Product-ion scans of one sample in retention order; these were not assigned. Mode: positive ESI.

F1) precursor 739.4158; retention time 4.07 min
strong (>30%): 229.1362 273.1201 301.1166
medium (5-30%): 183.1261 211.1240 230.1395 274.1224 302.1202 398.1746 399.1779 439.2845
weak (<5%): 70.0262 206.0360

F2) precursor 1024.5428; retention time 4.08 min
strong (>30%): 245.0971 295.1519 392.2108 511.2870 539.2839 540.2869 583.3245 652.3702 653.3762
medium (5-30%): 229.1359 296.1559 314.1758 342.1721 355.1525 356.1380 373.1631 393.2124 455.2593 584.3257 780.4296 781.4442 827.4356

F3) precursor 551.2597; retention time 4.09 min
strong (>30%): 280.1300
medium (5-30%): 185.0484 213.0461 244.1119 264.0974 281.1332 292.0937 308.1266 309.1291
weak (<5%): 147.0488

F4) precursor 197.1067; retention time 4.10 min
strong (>30%): 70.0260 98.0261 124.0818 154.0476 169.1099 197.1070
medium (5-30%): 72.0416 100.0421 111.9963 125.0211 126.0483 127.0584 130.9739 141.1114 152.0796 153.0407 155.0483 180.0760
weak (<5%): 98.9425 99.0284 133.0214 195.0902

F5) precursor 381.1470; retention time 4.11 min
strong (>30%): 105.0005
medium (5-30%): 70.0263 106.0047 111.0122 146.0089 153.0289 163.0357 191.0838 209.0969 231.1064 237.0953 280.1310 304.1045 381.1459
weak (<5%): 77.0007 116.0375 311.1378

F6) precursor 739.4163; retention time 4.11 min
strong (>30%): 229.1364 273.1203 301.1169
medium (5-30%): 70.0258 116.0391 183.1270 211.1228 230.1376 244.1102 274.1222 302.1177 360.1808 398.1750 399.1743 407.1956 408.1992 439.2839 473.2717 644.0096
weak (<5%): 245.1091 326.1966 353.2199

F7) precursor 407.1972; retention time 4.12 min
strong (>30%): 407.1963
medium (5-30%): 351.1323
weak (<5%): 70.0255 116.0401 120.0507 129.0735 136.0465 148.9873 153.0777 155.0332 197.1063 211.1051 280.1352 308.1086 310.1783 311.1821 338.1718 350.1241 352.1348 363.2019 405.2152 405.2543

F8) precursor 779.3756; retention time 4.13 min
strong (>30%): 280.1303 308.1264
medium (5-30%): 226.1005 281.1326 309.1299 355.1497 472.2352
weak (<5%): 229.1368

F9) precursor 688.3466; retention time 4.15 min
strong (>30%): 183.1264 211.1238 335.1395 363.1359
medium (5-30%): 116.0395 212.1266 229.1365 268.0565 326.1955 336.1427 364.1380 460.1918
weak (<5%): 70.0264 184.1297 240.0598

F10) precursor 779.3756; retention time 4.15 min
strong (>30%): 280.1296 308.1262
medium (5-30%): 226.0998 229.1360 281.1331 309.1291 355.1505 472.2353

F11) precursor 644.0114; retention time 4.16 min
strong (>30%): 116.0399 183.1261 211.1243 227.0826 229.1370 342.1727 344.1687 417.2040 531.2750 644.0105
medium (5-30%): 70.0262 120.0500 199.0864 212.1243 215.1180 244.1109 280.1303 292.1517 345.1715 455.2594 583.3210 641.2917

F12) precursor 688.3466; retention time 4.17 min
strong (>30%): 183.1260 211.1241 335.1389 363.1360
medium (5-30%): 70.0263 116.0392 229.1366 268.0567 326.1949 336.1419 364.1385 460.1915
weak (<5%): 184.1290 212.1279 337.1469

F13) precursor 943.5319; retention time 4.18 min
strong (>30%): 423.3557 441.3657
medium (5-30%): 129.0254 140.9904 147.0380 159.0040 163.0356 177.1398 201.1429 203.1588 207.1522 215.1608 217.1763 219.1554 221.1693 229.1359 247.1887 383.3216 405.3442 424.3589 442.3707 599.3920

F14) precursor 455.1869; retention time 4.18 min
strong (>30%): 185.0477 280.1300
medium (5-30%): 167.0359 195.0340 212.0622 213.0466 281.1325 296.0897 308.1267
weak (<5%): 214.0499 262.1158 297.0948

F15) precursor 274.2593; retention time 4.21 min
strong (>30%): 274.2592
medium (5-30%): 88.0403 106.0539 230.2319 256.2467
weak (<5%): 70.0264 71.0465 89.0445 102.0569 105.0367 107.0541 130.9732 148.9880 161.0434 166.9948 204.0741 212.2166 231.2316 233.1113 257.2529

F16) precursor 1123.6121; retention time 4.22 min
strong (>30%): 295.1534 344.1713 392.2107 511.2871 539.2806 540.2836 583.3200 584.3227 652.3722 780.4355 926.5068 927.5067
medium (5-30%): 227.0835 229.0973 229.1355 314.1741 454.2281 455.2592 472.2333 653.3768 781.4570 1120.5503

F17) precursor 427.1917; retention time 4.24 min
strong (>30%): 280.1298
medium (5-30%): 167.0366 185.0481 195.0323 212.0613 213.0467 262.1195 281.1325
weak (<5%): 186.0506 308.1282

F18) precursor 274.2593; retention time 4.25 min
strong (>30%): 274.2597
medium (5-30%): 88.0412 102.0585 106.0529 256.2478
weak (<5%): 130.0361 130.9721 148.9840 155.0592 191.0676 203.0647 230.2315 257.2570

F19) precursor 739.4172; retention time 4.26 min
strong (>30%): 229.1359 301.1164
medium (5-30%): 70.0266 183.1268 211.1241 230.1391 273.1197 274.1237 302.1189 398.1744 439.2857
weak (<5%): 292.0938 399.1780

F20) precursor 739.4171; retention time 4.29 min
strong (>30%): 229.1362
medium (5-30%): 70.0265 183.1272 211.1243 230.1379 273.1185 274.1234 301.1164 302.1209 398.1750 439.2841 644.0134
weak (<5%): 399.1738

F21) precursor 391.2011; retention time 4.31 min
strong (>30%): 391.2021
medium (5-30%): 389.2123
weak (<5%): 70.0278 110.0368 112.0554 120.0491 130.9727 145.0766 166.0399 181.0591 190.1371 197.1105 225.0876 239.0782 303.1175

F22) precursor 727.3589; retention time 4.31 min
strong (>30%): 183.1266 211.1242 374.1528 402.1482
medium (5-30%): 116.0399 229.1363 307.0703 326.1953 375.1555 403.1524 499.2038
weak (<5%): 184.1302 212.1276

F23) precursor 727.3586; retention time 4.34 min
strong (>30%): 183.1265 211.1237 374.1522 402.1483
medium (5-30%): 116.0398 212.1268 229.1368 307.0695 326.1949 375.1544 403.1510 499.2029
weak (<5%): 327.1980 376.1576

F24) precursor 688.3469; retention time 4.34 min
strong (>30%): 183.1265 211.1243 335.1393 363.1358
medium (5-30%): 70.0264 116.0394 184.1305 212.1275 229.1359 250.0443 268.0564 326.1957 327.1993 336.1423 364.1378 460.1931 461.1956
weak (<5%): 269.0591

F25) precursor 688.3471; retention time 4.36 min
strong (>30%): 183.1266 211.1239 268.0562 335.1393 363.1355
medium (5-30%): 70.0259 116.0400 184.1296 212.1268 229.1366 250.0446 269.0591 326.1955 336.1429 364.1387 460.1920

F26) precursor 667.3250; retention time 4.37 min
strong (>30%): 264.0975 292.0943
medium (5-30%): 265.1003 293.0973
weak (<5%): 213.0459

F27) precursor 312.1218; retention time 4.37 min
strong (>30%): 167.0358 185.0482 266.1132
medium (5-30%): 168.0395 186.0509 195.0342 213.0457 248.1008 267.1159
weak (<5%): 181.0526

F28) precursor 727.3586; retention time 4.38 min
strong (>30%): 183.1265 211.1239 374.1519 402.1490
medium (5-30%): 116.0390 184.1311 212.1287 229.1367 307.0693 326.1955 375.1567 403.1533 499.2072
weak (<5%): 327.1997 500.2039

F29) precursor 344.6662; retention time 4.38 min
strong (>30%): 268.0566 335.1391
medium (5-30%): 70.0261 105.0006 116.0397 200.1430 227.1809 250.0443 253.0924 267.0729 269.0618 271.1078 289.1196 336.1427
weak (<5%): 183.1274

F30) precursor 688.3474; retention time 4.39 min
strong (>30%): 183.1266 211.1242 268.0567 335.1397 363.1359
medium (5-30%): 70.0260 116.0396 184.1295 212.1276 229.1368 250.0448 326.1955 336.1423 364.1389 460.1920
weak (<5%): 269.0602

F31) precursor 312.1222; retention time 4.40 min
strong (>30%): 167.0361 185.0484 266.1133
medium (5-30%): 168.0393 186.0515 195.0336 213.0458 248.1004 267.1164

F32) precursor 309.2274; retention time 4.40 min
strong (>30%): 167.0359 185.0476 266.1133
medium (5-30%): 140.0209 168.0388 181.0522 186.0521 195.0340 213.0455 248.1019 267.1183 309.2277

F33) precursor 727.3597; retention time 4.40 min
strong (>30%): 183.1271 211.1242 374.1529 402.1483
medium (5-30%): 70.0269 116.0382 229.1368 307.0705 326.1953 375.1561 403.1512 499.2083
weak (<5%): 184.1283 212.1254 261.0604

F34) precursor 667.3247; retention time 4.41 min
strong (>30%): 264.0976 292.0938
medium (5-30%): 70.0262 229.1364 265.1002 293.0972 295.1517 360.1815 373.2168 376.2130 473.2709
weak (<5%): 185.0486 213.0462 217.1147 245.1125 392.2076 474.2735

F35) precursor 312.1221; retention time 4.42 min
strong (>30%): 167.0357 185.0483 266.1133
medium (5-30%): 140.0212 168.0396 181.0527 186.0519 195.0336 213.0466 248.1014 267.1166
weak (<5%): 194.0494

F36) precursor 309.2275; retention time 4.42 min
strong (>30%): 167.0363 185.0482 266.1131
medium (5-30%): 140.0212 168.0397 181.0535 186.0519 195.0336 213.0465 248.1016 309.2290
weak (<5%): 267.1164

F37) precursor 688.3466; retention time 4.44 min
strong (>30%): 183.1259 211.1257 229.1362 335.1397 363.1365 579.2781
medium (5-30%): 70.0266 116.0399 129.0733 230.0943 244.1093 244.1514 268.0575 326.1935 336.1385 364.1417 382.1614 432.2028 473.2710 495.2553 533.2786 580.2814

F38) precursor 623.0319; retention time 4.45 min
strong (>30%): 477.9852 540.0036 558.0153 623.0313
medium (5-30%): 289.9294 331.9427 351.9508 393.9629 413.9704 415.9666 455.9821 457.9785 475.9891 541.0065
weak (<5%): 269.9207 287.9337 290.9141 333.9383 353.9469 373.9578 395.9584

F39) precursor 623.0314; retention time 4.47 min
strong (>30%): 477.9850 540.0034 558.0148 623.0312
medium (5-30%): 269.9222 289.9285 290.9130 331.9424 333.9374 351.9509 393.9624 395.9585 413.9700 415.9666 455.9810 457.9769 475.9883 541.0071
weak (<5%): 125.9617 291.9256 329.9460 353.9445

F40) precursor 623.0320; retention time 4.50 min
strong (>30%): 477.9848 540.0037 558.0146 623.0314
medium (5-30%): 287.9331 289.9294 331.9423 351.9505 393.9633 413.9699 415.9647 455.9814 457.9767 475.9880 541.0043
weak (<5%): 269.9205 329.9466 333.9376 353.9445 395.9594

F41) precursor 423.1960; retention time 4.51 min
strong (>30%): 280.1295
medium (5-30%): 112.9604 130.9718 148.9847 167.0346 185.0478 195.0346 213.0465 281.1330 308.1234

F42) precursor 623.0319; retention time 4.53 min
strong (>30%): 477.9842 540.0039 558.0144 623.0316
medium (5-30%): 289.9290 331.9426 351.9509 353.9445 393.9636 413.9696 415.9660 455.9820 457.9793 475.9883 541.0062
weak (<5%): 269.9216 290.9130 395.9587

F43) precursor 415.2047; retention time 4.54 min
strong (>30%): 119.0549
medium (5-30%): 107.0531 120.0583 135.0517

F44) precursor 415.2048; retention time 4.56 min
strong (>30%): 119.0548
medium (5-30%): 107.0527 120.0585 135.0528
weak (<5%): 91.0188

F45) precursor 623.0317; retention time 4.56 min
strong (>30%): 477.9851 540.0040 558.0156 623.0309
medium (5-30%): 125.9619 269.9215 289.9299 290.9150 329.9471 331.9426 351.9499 353.9456 393.9624 413.9698 415.9655 455.9830 457.9809 475.9888 541.0054
weak (<5%): 311.9347 395.9587 478.9832

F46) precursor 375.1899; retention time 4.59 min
strong (>30%): 343.1624 358.1863 375.1896
medium (5-30%): 154.9898 179.0291 211.0586 302.1214 319.1241 344.1651 359.1898 360.1877
weak (<5%): 195.0619

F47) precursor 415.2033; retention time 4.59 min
strong (>30%): 119.0549
medium (5-30%): 91.0192 107.0540 120.0585 135.0528

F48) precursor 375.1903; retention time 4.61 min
strong (>30%): 343.1621 358.1861 375.1898
medium (5-30%): 154.9899 179.0287 211.0587 302.1215 319.1234 344.1655 359.1900
weak (<5%): 360.1886

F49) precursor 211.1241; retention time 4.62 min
strong (>30%): 70.0259 98.0265 138.0993 154.0475 183.1258 211.1230
medium (5-30%): 72.0046 86.0602 92.9853 99.0262 111.9971 114.0589 127.0571 130.9756 139.1048 153.0399 155.0536 155.1271 166.0982 169.0491 193.1087 194.0950

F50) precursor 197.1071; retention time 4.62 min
strong (>30%): 70.0258 98.0261 124.0823 154.0476 169.1085 197.1059
medium (5-30%): 72.0423 95.0150 100.0409 120.9976 125.0839 126.0489 141.1102 153.0410 155.0582 180.0789 195.0896
weak (<5%): 91.0204 98.9880 99.0323 111.9944 170.1145

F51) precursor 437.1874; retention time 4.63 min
strong (>30%): 397.1734 437.1856
medium (5-30%): 398.1760 399.1702 415.1837 435.2703
weak (<5%): 303.1084

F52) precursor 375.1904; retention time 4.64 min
strong (>30%): 343.1622 358.1872 375.1892
medium (5-30%): 130.9715 154.9906 179.0289 211.0582 302.1214 319.1244 344.1652 345.1612 359.1910 360.1853
weak (<5%): 148.9863 195.0653 303.1240

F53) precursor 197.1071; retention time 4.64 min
strong (>30%): 70.0265 98.0264 124.0817 154.0468 197.1063
medium (5-30%): 72.0419 95.0154 100.0422 111.9941 120.9995 126.0501 137.0394 141.1107 151.0978 153.0393 155.0540 169.1095
weak (<5%): 101.0517

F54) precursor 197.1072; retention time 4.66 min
strong (>30%): 70.0262 98.0262 124.0816 154.0473 197.1068
medium (5-30%): 100.0434 111.9972 126.0508 127.0585 137.0410 141.1100 153.0396 155.0484 169.1083
weak (<5%): 72.0420 98.9401 105.0364 113.0383 120.9980 135.0634

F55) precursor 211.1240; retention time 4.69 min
strong (>30%): 70.0262 98.0260 138.1001 154.0477 211.1245
medium (5-30%): 71.0310 72.0424 86.0612 111.9967 114.0604 122.0540 127.0569 130.9717 148.9865 153.0424 155.1283 166.0988 169.0505 179.0829 183.1259 194.0941 209.1358

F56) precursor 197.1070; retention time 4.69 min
strong (>30%): 70.0261 98.0257 124.0826 154.0480 197.1068
medium (5-30%): 72.0417 91.0189 100.0428 105.0006 119.0196 120.9991 126.0464 141.1111 148.9848 153.0388 153.1120 169.1094 180.0824 195.0919
weak (<5%): 111.9960 155.0528

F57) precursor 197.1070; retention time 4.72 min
strong (>30%): 91.0190 98.0263 105.0007 119.0183 124.0820 154.0472
medium (5-30%): 70.0260 72.0421 77.0006 95.0154 100.0407 111.9935 137.0440 141.1103 153.0410 155.0509 169.1096 197.1069
weak (<5%): 65.0006 106.0055

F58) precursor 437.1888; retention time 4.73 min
strong (>30%): 437.1882
medium (5-30%): 70.0257 130.9762 148.9888 183.1260 259.0846 303.1091 435.2711
weak (<5%): 201.1417 320.0864

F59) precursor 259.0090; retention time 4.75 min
strong (>30%): 130.9725 148.9862 166.9969
medium (5-30%): 98.9432 112.9588 136.0480 166.9545 197.1091
weak (<5%): 154.0504 184.9672

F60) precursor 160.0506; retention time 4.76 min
strong (>30%): 130.0361 143.0456 160.0497
medium (5-30%): 74.9731 83.9777 92.9848 98.9870 100.9593 115.0225 117.0271 120.0264 131.0423 132.0518 142.0429

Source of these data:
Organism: Staphylococcus sp.
MS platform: impact HD
Run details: medium: TSB; setting: human skin isolate; extract: SPE HLB, 100% MeOH elution; material: culture extract of skin isolate
Study: Human Skin Microbiome Isolates
